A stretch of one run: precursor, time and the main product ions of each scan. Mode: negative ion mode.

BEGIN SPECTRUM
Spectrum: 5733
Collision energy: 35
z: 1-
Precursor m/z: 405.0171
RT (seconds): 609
#mz	relative abundance
68.9954	0.070
92.9953	0.080
108.9901	0.058
112.9849	0.122
146.9868	0.058
180.9888	0.055
190.9918	0.069
204.9890	0.067
216.9890	0.055
228.9889	0.065
231.0042	0.112
238.9933	0.070
240.9883	1.000
254.9853	0.072
256.9843	0.047
260.9943	0.744
276.9891	0.066
278.9852	0.089
281.0006	0.493
284.9780	0.045
301.0072	0.124
324.9900	0.068
END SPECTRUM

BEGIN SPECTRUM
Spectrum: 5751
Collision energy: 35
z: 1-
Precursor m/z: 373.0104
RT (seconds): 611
#mz	relative abundance
59.0135	0.048
68.9955	0.053
83.9304	0.234
84.9306	0.087
87.0082	0.076
92.9954	0.051
108.9901	0.077
112.9851	0.061
116.9281	0.048
132.9903	0.060
143.0711	0.045
162.9986	0.052
178.9922	0.088
180.9901	0.045
198.9986	0.110
228.9888	1.000
248.9952	0.613
264.9892	0.086
266.9859	0.068
269.0012	0.278
292.9844	0.049
329.1546	0.056
END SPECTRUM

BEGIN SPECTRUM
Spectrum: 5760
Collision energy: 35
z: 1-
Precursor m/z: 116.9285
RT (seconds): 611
#mz	relative abundance
73.0290	0.017
99.9252	1.000
100.9253	0.016
116.9279	0.553
END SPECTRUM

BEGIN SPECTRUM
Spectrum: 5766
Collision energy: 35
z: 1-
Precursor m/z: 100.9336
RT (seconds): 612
#mz	relative abundance
41.0029	0.020
43.9354	0.012
57.0341	0.044
83.9304	0.662
98.0421	0.013
100.9330	1.000
END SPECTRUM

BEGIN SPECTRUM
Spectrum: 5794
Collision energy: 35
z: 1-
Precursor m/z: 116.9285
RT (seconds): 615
#mz	relative abundance
73.0290	0.020
99.9252	1.000
100.9254	0.019
116.9279	0.616
END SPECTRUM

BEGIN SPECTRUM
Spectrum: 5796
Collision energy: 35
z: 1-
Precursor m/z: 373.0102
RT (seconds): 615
#mz	relative abundance
59.0136	0.049
68.9955	0.083
83.9304	0.206
84.9305	0.100
87.0084	0.105
92.9952	0.068
112.9853	0.067
178.9923	0.149
192.9891	0.055
198.9987	0.061
216.9891	0.074
228.9889	1.000
240.9887	0.051
248.9953	0.717
264.9897	0.095
266.9857	0.054
268.9852	0.061
269.0014	0.276
284.9952	0.050
289.0081	0.077
329.1543	0.054
332.9973	0.061
END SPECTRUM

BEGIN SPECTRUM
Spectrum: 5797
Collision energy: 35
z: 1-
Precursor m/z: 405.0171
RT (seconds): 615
#mz	relative abundance
68.9953	0.054
92.9951	0.096
108.9902	0.045
116.9281	0.063
116.9953	0.054
140.9955	0.044
154.9914	0.038
190.9922	0.041
212.9961	0.053
214.9919	0.041
228.9890	0.044
231.0044	0.054
240.9883	1.000
254.9846	0.093
256.9836	0.057
260.9944	0.754
280.9839	0.058
281.0006	0.458
284.9774	0.039
301.0072	0.080
304.9840	0.063
324.9904	0.070
END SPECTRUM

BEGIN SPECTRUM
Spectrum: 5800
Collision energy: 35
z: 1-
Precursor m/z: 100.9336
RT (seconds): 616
#mz	relative abundance
41.0029	0.018
51.9767	0.013
57.0341	0.043
83.9303	0.565
100.9330	1.000
END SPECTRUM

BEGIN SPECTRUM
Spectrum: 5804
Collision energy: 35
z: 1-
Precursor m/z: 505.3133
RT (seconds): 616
#mz	relative abundance
78.9585	0.105
152.9951	0.030
168.0423	0.041
224.0683	0.109
225.0717	0.045
242.0788	0.023
279.2315	0.435
280.2349	1.000
281.2377	0.022
340.9817	0.013
505.3112	0.072
END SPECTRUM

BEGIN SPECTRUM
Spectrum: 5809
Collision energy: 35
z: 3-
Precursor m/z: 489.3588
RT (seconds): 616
#mz	relative abundance
409.3465	0.005
427.3571	0.018
445.3676	0.017
453.3363	0.016
471.3466	0.104
472.3499	0.008
489.3569	1.000
END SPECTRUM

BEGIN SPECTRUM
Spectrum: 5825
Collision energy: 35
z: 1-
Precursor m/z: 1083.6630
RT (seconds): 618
#mz	relative abundance
152.9950	0.015
168.0423	0.014
224.0682	0.096
242.0786	0.021
279.2313	1.000
504.3075	0.876
564.3287	0.173
END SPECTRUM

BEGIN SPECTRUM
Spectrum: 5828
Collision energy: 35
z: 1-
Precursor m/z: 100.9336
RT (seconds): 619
#mz	relative abundance
41.0029	0.029
57.0341	0.042
72.9652	0.013
83.9304	0.708
99.0076	0.016
100.9330	1.000
END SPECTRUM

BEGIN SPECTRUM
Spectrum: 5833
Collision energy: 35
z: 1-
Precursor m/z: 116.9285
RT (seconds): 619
#mz	relative abundance
73.0290	0.018
99.9252	1.000
100.9254	0.017
116.9279	0.577
END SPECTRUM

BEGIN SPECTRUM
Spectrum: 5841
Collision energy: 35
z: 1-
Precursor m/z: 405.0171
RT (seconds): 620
#mz	relative abundance
68.9956	0.050
92.9953	0.093
112.9855	0.057
116.9955	0.049
146.9871	0.041
154.9921	0.063
190.9924	0.046
210.9991	0.045
231.0046	0.043
232.9835	0.040
238.9924	0.041
240.9889	1.000
254.9859	0.129
256.9843	0.055
260.9951	0.675
276.9897	0.065
281.0013	0.484
296.9969	0.044
301.0082	0.110
304.9847	0.059
324.9905	0.066
344.9972	0.057
END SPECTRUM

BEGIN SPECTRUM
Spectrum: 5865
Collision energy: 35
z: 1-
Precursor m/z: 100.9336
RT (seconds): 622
#mz	relative abundance
41.0029	0.017
57.0341	0.044
63.0334	0.011
83.9304	0.668
86.9481	0.013
100.9330	1.000
END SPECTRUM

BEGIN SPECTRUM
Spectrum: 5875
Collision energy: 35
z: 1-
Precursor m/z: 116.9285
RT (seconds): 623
#mz	relative abundance
73.0290	0.023
99.9252	1.000
100.9253	0.018
116.9279	0.592
END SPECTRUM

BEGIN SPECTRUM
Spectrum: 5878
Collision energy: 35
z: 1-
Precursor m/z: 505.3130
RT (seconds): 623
#mz	relative abundance
59.0134	0.073
78.9586	0.101
115.0396	0.028
143.0707	0.030
152.9954	0.031
168.0424	0.038
209.1539	0.061
221.1542	0.055
224.0686	0.111
225.0720	0.046
239.1647	0.170
242.0793	0.025
247.1701	0.031
265.1801	0.132
279.2321	0.417
280.2355	1.000
281.2381	0.022
283.1906	0.093
290.9859	0.023
340.9827	0.062
360.9888	0.029
505.3122	0.078
END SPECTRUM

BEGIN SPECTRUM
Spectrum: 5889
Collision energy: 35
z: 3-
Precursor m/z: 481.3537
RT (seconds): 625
#mz	relative abundance
141.1282	0.017
178.2976	0.013
213.1853	0.022
241.1804	0.010
256.2356	0.009
257.1750	0.010
259.1906	0.334
260.1943	0.016
272.9952	0.010
295.2274	0.009
296.9955	0.013
313.2380	0.013
317.0015	0.017
336.9894	0.009
337.0078	0.018
357.0141	0.011
400.9821	0.008
419.3520	0.018
420.9896	0.008
437.3626	0.097
463.3419	0.090
481.3518	1.000
END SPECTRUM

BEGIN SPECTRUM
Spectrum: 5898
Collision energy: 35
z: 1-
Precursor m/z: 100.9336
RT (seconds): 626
#mz	relative abundance
41.0029	0.021
57.0126	0.010
57.0342	0.030
68.0639	0.010
68.8823	0.010
83.9304	0.611
100.9330	1.000
END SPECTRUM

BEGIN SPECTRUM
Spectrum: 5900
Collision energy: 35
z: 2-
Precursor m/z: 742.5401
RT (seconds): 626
#mz	relative abundance
116.9281	0.023
168.0426	0.023
178.2924	0.016
224.0686	0.022
255.2322	0.321
279.2319	1.000
280.2353	0.011
281.2476	0.040
283.2631	0.031
462.2980	0.010
480.3083	0.038
742.5371	0.770
END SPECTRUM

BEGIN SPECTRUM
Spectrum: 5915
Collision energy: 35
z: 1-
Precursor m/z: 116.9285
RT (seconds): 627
#mz	relative abundance
73.0290	0.026
99.9252	1.000
100.9253	0.022
116.9279	0.596
END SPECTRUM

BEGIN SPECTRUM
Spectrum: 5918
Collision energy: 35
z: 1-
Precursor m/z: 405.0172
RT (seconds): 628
#mz	relative abundance
68.9954	0.051
92.9952	0.085
108.9900	0.062
112.9849	0.087
116.9955	0.055
154.9920	0.055
167.1071	0.048
185.1173	0.107
204.9892	0.051
210.9969	0.061
216.9899	0.050
228.9890	0.067
229.0078	0.057
231.0041	0.102
240.9884	1.000
254.9857	0.091
256.9846	0.073
260.9944	0.806
276.9887	0.066
278.9851	0.054
281.0005	0.516
301.0078	0.122
END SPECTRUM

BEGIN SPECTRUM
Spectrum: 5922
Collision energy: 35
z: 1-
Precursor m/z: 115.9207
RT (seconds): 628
#mz	relative abundance
41.9982	0.015
83.9303	0.040
99.9252	1.000
115.9201	0.488
END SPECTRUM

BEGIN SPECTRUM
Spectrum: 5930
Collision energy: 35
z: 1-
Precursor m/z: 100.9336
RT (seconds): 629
#mz	relative abundance
41.0029	0.024
57.0341	0.041
83.9304	0.688
83.9916	0.011
93.9230	0.011
95.0410	0.013
100.9330	1.000
END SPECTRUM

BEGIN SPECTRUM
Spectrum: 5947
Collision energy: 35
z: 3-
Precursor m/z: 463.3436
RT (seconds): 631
#mz	relative abundance
149.6228	0.012
278.9870	0.012
279.0042	0.013
298.9938	0.014
299.0111	0.013
318.9800	0.017
319.0171	0.014
333.2428	0.034
335.2585	0.014
338.9862	0.019
347.2582	0.012
358.9918	0.012
362.9868	0.010
382.9926	0.012
401.3418	0.038
402.9796	0.015
403.3210	0.014
419.3522	0.187
420.3558	0.019
422.9856	0.011
445.3315	0.115
463.3419	1.000
END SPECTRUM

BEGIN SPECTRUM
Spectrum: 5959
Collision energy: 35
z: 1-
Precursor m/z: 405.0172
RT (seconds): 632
#mz	relative abundance
68.9955	0.060
92.9953	0.090
112.9851	0.066
116.9282	0.048
116.9955	0.047
128.9963	0.054
146.9870	0.054
154.9920	0.088
218.9879	0.053
231.0047	0.090
233.0028	0.062
240.9890	1.000
254.9854	0.109
256.9843	0.066
260.9951	0.728
276.9906	0.067
278.9864	0.052
281.0013	0.524
301.0077	0.131
304.9859	0.046
324.9899	0.054
361.3112	0.079
END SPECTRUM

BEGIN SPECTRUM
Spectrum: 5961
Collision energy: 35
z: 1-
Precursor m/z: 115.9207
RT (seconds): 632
#mz	relative abundance
41.9981	0.016
83.9304	0.040
99.9252	1.000
115.9200	0.554
END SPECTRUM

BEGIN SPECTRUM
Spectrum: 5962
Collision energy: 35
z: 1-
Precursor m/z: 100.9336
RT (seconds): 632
#mz	relative abundance
41.0028	0.019
57.0341	0.028
67.0576	0.009
83.9304	0.650
100.9330	1.000
END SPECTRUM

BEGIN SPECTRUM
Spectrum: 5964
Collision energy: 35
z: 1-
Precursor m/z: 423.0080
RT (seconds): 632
#mz	relative abundance
68.9954	0.088
92.9953	0.104
94.9945	0.058
108.9900	0.075
112.9849	0.107
116.9952	0.060
154.9916	0.072
164.9962	0.079
216.9886	0.062
228.9883	0.139
234.9990	0.084
239.0116	0.106
248.9954	0.077
250.9931	0.106
266.9859	0.108
276.9893	0.076
278.9847	1.000
298.9914	0.563
314.9854	0.105
318.9977	0.171
342.9800	0.077
381.1538	0.057
END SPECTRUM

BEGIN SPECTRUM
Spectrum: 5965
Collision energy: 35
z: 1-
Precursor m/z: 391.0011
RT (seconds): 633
#mz	relative abundance
59.0135	0.059
96.9599	0.062
112.9850	0.092
116.9952	0.109
152.9153	0.078
153.9133	0.097
169.9083	0.077
210.8502	0.069
211.8484	0.075
216.9887	0.477
228.8613	0.113
229.8592	0.157
239.8548	0.119
245.8535	0.061
255.8382	0.284
255.8502	0.118
264.9890	0.073
266.9856	1.000
286.9920	0.296
302.9858	0.071
310.9934	0.065
347.2949	0.160
END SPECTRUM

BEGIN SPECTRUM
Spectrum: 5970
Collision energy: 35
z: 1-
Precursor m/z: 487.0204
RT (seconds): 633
#mz	relative abundance
94.9945	0.094
108.9900	0.103
112.9850	0.169
146.9869	0.119
178.9919	0.126
216.9889	0.103
222.9981	0.102
228.9901	0.118
246.9980	0.100
252.9888	0.105
266.9847	0.197
272.9948	0.148
274.9931	0.097
290.9850	0.087
293.0020	0.107
298.9931	0.096
302.9854	1.000
316.9827	0.091
320.9956	0.097
322.9916	0.790
342.9977	0.388
363.0038	0.276
END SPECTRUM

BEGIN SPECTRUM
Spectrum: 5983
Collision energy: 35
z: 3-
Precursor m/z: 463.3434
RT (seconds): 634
#mz	relative abundance
113.0966	0.018
149.6234	0.014
181.1226	0.038
278.9871	0.013
279.0042	0.017
290.9854	0.014
298.9934	0.016
299.0107	0.021
318.9799	0.026
319.0166	0.017
319.2265	0.016
338.9859	0.025
347.2576	0.014
358.9918	0.019
362.9861	0.021
382.9922	0.018
401.3413	0.028
402.9793	0.021
419.3517	0.410
420.3554	0.037
445.3311	0.078
463.3414	1.000
END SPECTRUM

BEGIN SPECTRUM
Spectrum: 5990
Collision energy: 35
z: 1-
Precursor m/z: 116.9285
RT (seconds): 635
#mz	relative abundance
73.0290	0.028
99.9252	1.000
100.9254	0.025
116.9279	0.608
END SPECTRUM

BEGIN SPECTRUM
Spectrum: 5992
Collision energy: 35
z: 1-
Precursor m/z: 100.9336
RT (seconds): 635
#mz	relative abundance
41.0029	0.017
57.0342	0.026
57.0356	0.011
65.9346	0.007
83.9304	0.680
100.9330	1.000
END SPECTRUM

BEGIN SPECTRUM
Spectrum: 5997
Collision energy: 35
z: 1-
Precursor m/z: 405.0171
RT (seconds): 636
#mz	relative abundance
68.9954	0.055
92.9954	0.072
108.9901	0.047
112.9853	0.065
116.9954	0.052
130.9920	0.047
154.9923	0.064
194.9873	0.048
204.9883	0.075
216.9893	0.051
231.0048	0.068
240.9888	1.000
254.9858	0.109
256.9845	0.057
257.0030	0.047
258.9991	0.051
260.9951	0.713
278.9861	0.047
281.0013	0.475
301.0081	0.129
344.9973	0.056
361.3108	0.075
END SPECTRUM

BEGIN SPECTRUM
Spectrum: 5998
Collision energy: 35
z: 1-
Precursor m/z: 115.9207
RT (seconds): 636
#mz	relative abundance
41.9981	0.011
83.9303	0.031
99.9252	1.000
115.9201	0.517
END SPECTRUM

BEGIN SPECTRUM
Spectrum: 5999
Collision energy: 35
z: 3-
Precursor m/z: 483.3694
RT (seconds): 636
#mz	relative abundance
149.6196	0.010
279.0038	0.017
290.9853	0.012
297.2428	0.012
299.0104	0.024
313.2377	0.015
315.2530	0.224
316.2564	0.013
318.9800	0.026
319.0164	0.019
338.9858	0.024
339.0226	0.016
358.9923	0.020
378.9980	0.012
403.3568	0.009
421.3669	0.015
439.3779	0.175
440.3813	0.015
447.3468	0.013
465.3568	0.196
466.3606	0.016
483.3671	1.000
END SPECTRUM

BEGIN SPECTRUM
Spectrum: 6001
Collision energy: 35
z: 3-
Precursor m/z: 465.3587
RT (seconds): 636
#mz	relative abundance
261.0137	0.014
269.2477	0.049
272.9950	0.024
279.2319	0.342
280.2351	0.017
280.9831	0.027
281.0198	0.019
300.9899	0.072
301.0269	0.017
320.9961	0.060
340.9815	0.013
341.0021	0.047
349.2736	0.062
361.0081	0.028
364.9824	0.017
381.0142	0.013
384.9894	0.014
403.3571	0.036
421.3677	0.278
422.3710	0.024
447.3467	0.111
465.3567	1.000
END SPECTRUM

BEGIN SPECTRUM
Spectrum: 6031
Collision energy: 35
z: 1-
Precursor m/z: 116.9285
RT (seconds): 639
#mz	relative abundance
73.0290	0.027
99.9252	1.000
100.9253	0.026
116.9278	0.615
END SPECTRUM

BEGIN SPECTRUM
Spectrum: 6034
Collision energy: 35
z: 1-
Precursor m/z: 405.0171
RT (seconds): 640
#mz	relative abundance
68.9953	0.075
92.9953	0.076
112.9852	0.059
116.9281	0.050
128.9960	0.050
166.9928	0.050
170.9868	0.053
190.9926	0.057
204.9888	0.073
228.9896	0.056
231.0046	0.061
240.9889	1.000
241.9922	0.053
254.9860	0.111
256.9839	0.070
260.9950	0.746
276.9888	0.078
278.9860	0.058
281.0011	0.527
296.9954	0.057
301.0081	0.138
324.9915	0.076
END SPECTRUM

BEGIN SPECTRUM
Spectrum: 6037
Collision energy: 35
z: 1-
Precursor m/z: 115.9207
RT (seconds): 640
#mz	relative abundance
41.9981	0.017
83.9304	0.032
99.9252	1.000
115.9201	0.506
END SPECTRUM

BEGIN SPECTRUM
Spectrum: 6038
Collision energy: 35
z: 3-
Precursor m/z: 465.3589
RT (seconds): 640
#mz	relative abundance
261.0136	0.009
272.9948	0.014
280.9832	0.020
281.0196	0.013
300.9897	0.046
301.0262	0.012
307.2273	0.012
320.9959	0.045
341.0019	0.030
349.2737	0.046
361.0081	0.019
364.9826	0.012
403.3574	0.028
404.9962	0.009
405.3364	0.075
421.3676	0.105
422.3709	0.010
425.0031	0.009
429.3362	0.013
447.3468	0.172
448.3503	0.016
465.3568	1.000
END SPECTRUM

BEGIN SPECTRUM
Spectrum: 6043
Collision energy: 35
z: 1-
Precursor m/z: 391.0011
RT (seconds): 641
#mz	relative abundance
59.0134	0.135
68.9954	0.057
92.9953	0.071
112.9850	0.084
116.9952	0.090
146.9871	0.059
153.9132	0.084
169.9080	0.067
190.9922	0.060
210.8507	0.056
211.8491	0.055
216.9887	0.408
228.8611	0.146
229.8591	0.120
239.8550	0.078
255.8382	0.172
255.8501	0.081
264.9892	0.069
266.9856	1.000
286.9920	0.377
330.9819	0.058
347.2950	0.590
END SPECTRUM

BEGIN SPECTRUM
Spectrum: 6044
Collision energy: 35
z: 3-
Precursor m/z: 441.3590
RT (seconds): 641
#mz	relative abundance
149.6200	0.006
266.9854	0.008
277.0083	0.005
297.0150	0.006
316.9825	0.028
336.9886	0.014
340.9833	0.006
356.9953	0.007
360.9902	0.006
361.3463	0.059
379.3569	0.012
380.9766	0.010
381.3362	0.015
397.3098	0.005
397.3675	0.035
400.9828	0.006
405.3364	0.141
406.3401	0.013
420.9897	0.008
423.3471	0.141
424.3505	0.013
441.3572	1.000
END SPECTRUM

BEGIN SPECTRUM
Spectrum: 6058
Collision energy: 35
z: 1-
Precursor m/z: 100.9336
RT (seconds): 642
#mz	relative abundance
41.0029	0.011
42.9581	0.007
44.9809	0.008
57.0341	0.031
65.9631	0.007
83.9304	0.661
100.9330	1.000
END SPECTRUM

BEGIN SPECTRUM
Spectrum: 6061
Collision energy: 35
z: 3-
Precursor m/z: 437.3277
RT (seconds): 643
#mz	relative abundance
169.1593	0.089
197.1541	0.085
215.1645	0.645
252.9886	0.141
266.9856	0.082
272.9947	0.451
293.0013	0.374
295.2271	0.171
313.0076	0.292
316.9845	0.051
332.9772	0.053
333.0139	0.084
336.9905	0.073
356.9766	0.066
356.9966	0.093
376.9823	0.070
377.0027	0.062
393.3362	0.067
396.9888	0.072
397.0099	0.044
417.0168	0.050
437.3262	1.000
END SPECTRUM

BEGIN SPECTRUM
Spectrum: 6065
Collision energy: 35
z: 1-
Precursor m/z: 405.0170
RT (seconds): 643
#mz	relative abundance
68.9954	0.062
92.9953	0.079
112.9853	0.052
116.9953	0.056
154.9922	0.079
190.9919	0.062
204.9891	0.091
210.9985	0.053
231.0048	0.077
232.9848	0.051
240.9889	1.000
254.9859	0.112
256.9847	0.056
260.9951	0.794
268.9835	0.062
276.9897	0.061
278.9866	0.057
281.0013	0.518
301.0079	0.089
304.9842	0.100
324.9906	0.056
361.3107	0.062
END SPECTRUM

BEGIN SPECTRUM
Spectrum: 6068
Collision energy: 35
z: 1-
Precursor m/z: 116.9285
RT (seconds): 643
#mz	relative abundance
73.0290	0.025
99.9252	1.000
100.9253	0.026
116.9279	0.572
END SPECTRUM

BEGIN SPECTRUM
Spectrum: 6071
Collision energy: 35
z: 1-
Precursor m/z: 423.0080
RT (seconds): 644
#mz	relative abundance
68.9953	0.101
92.9954	0.085
108.9904	0.069
112.9852	0.075
116.9954	0.087
154.9923	0.064
192.9893	0.069
202.9925	0.081
204.9892	0.076
215.0119	0.052
228.9887	0.151
246.9979	0.052
248.9946	0.106
250.9925	0.094
256.9837	0.087
266.9846	0.097
274.9930	0.059
278.9848	1.000
298.9916	0.533
314.9851	0.098
318.9978	0.153
342.9801	0.100
END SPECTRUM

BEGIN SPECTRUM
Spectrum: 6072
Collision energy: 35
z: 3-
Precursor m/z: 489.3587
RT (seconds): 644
#mz	relative abundance
147.9207	0.007
149.6110	0.010
149.6214	0.014
149.6313	0.010
305.0034	0.008
320.9955	0.009
324.9901	0.009
344.9955	0.010
345.0158	0.008
364.9829	0.008
368.9956	0.007
373.2737	0.009
388.9818	0.011
408.9900	0.012
427.3569	0.017
428.9970	0.012
429.3373	0.008
445.3675	0.078
453.3366	0.012
471.3468	0.089
472.3487	0.008
489.3570	1.000
END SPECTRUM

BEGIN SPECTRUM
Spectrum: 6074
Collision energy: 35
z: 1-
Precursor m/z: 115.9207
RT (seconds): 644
#mz	relative abundance
41.9981	0.015
83.9304	0.032
99.9252	1.000
115.9200	0.555
END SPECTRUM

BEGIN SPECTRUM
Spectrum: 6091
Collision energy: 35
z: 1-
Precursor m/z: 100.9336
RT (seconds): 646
#mz	relative abundance
57.0341	0.027
83.9303	0.643
100.9330	1.000
END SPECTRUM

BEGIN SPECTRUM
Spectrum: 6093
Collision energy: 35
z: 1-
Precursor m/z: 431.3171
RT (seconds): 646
#mz	relative abundance
59.0134	0.103
68.9953	0.061
87.0083	0.061
92.9952	0.077
97.0653	0.086
108.9902	0.056
112.9850	0.074
190.9924	0.079
218.9866	0.076
222.9979	0.085
228.9889	0.062
238.9928	0.065
240.9889	0.106
246.9982	0.121
266.9874	0.091
267.0043	0.115
286.9939	0.060
287.0108	0.076
306.9800	0.096
307.0172	0.062
413.3050	0.073
431.3160	1.000
END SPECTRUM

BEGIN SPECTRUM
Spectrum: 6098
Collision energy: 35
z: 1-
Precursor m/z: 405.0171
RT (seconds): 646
#mz	relative abundance
68.9953	0.078
92.9953	0.080
112.9851	0.059
116.9952	0.056
128.9963	0.053
154.9924	0.056
204.9893	0.051
228.9895	0.065
231.0044	0.062
238.9932	0.051
240.9889	1.000
254.9860	0.119
256.9847	0.050
260.9952	0.684
276.9892	0.059
278.9862	0.080
281.0013	0.522
284.9788	0.053
296.9960	0.049
301.0082	0.124
344.9956	0.055
361.3110	0.150
END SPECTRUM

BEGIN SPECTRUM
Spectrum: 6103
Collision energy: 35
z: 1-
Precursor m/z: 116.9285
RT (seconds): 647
#mz	relative abundance
73.0290	0.030
99.9252	1.000
100.9254	0.030
116.9279	0.566
END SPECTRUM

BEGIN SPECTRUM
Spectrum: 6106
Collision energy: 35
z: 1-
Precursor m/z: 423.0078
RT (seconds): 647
#mz	relative abundance
68.9954	0.062
92.9952	0.101
94.9944	0.051
112.9851	0.074
116.9952	0.079
195.0058	0.050
202.9922	0.054
214.9936	0.064
228.9891	0.139
248.9954	0.123
250.9932	0.053
255.0055	0.051
256.9840	0.076
266.9870	0.070
274.9926	0.055
276.9895	0.058
278.9855	1.000
298.9922	0.477
314.9872	0.058
318.9984	0.153
342.9801	0.072
362.9864	0.057
END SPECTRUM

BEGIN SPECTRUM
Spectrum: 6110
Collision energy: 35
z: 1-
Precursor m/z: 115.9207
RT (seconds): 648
#mz	relative abundance
83.9303	0.033
99.9252	1.000
115.9201	0.537
END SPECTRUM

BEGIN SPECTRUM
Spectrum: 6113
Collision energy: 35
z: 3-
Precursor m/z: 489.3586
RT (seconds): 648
#mz	relative abundance
149.6121	0.008
149.6221	0.011
195.1018	0.038
305.0029	0.010
315.2686	0.007
324.9895	0.010
327.2682	0.010
345.2785	0.032
359.2579	0.025
371.2578	0.012
373.2736	0.010
377.2682	0.011
388.9825	0.008
389.2681	0.020
408.9900	0.009
409.3464	0.008
427.3570	0.031
428.9980	0.007
445.3673	0.046
453.3361	0.009
471.3465	0.065
489.3567	1.000
END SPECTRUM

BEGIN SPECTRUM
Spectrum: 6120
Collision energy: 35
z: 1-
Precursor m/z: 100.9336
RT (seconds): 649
#mz	relative abundance
41.0029	0.010
57.0341	0.022
62.9842	0.006
83.9303	0.582
100.9330	1.000
END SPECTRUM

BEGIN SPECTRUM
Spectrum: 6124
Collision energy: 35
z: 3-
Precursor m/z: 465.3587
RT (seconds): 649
#mz	relative abundance
252.9888	0.029
261.0135	0.033
272.9946	0.046
280.9831	0.055
281.0197	0.043
293.0012	0.025
300.9897	0.141
301.0261	0.030
320.9960	0.129
340.9812	0.024
341.0019	0.092
361.0081	0.058
364.9825	0.033
381.0141	0.023
384.9897	0.027
403.3564	0.040
404.9969	0.023
405.3365	0.027
421.3674	0.175
445.0103	0.031
447.3464	0.190
465.3565	1.000
END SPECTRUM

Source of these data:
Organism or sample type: Homo sapiens
Instrument: Thermo Orbitrap Fusion Lumos Tribrid
Sample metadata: time: day 28 after CAR T infusion; treatment: CD19 CAR T cell therapy; method: reversed-phase negative; clinical group: leukemia, long-term responder to CD19 CAR T therapy; material: bone marrow serum; sample source: Bone marrow serum
Project: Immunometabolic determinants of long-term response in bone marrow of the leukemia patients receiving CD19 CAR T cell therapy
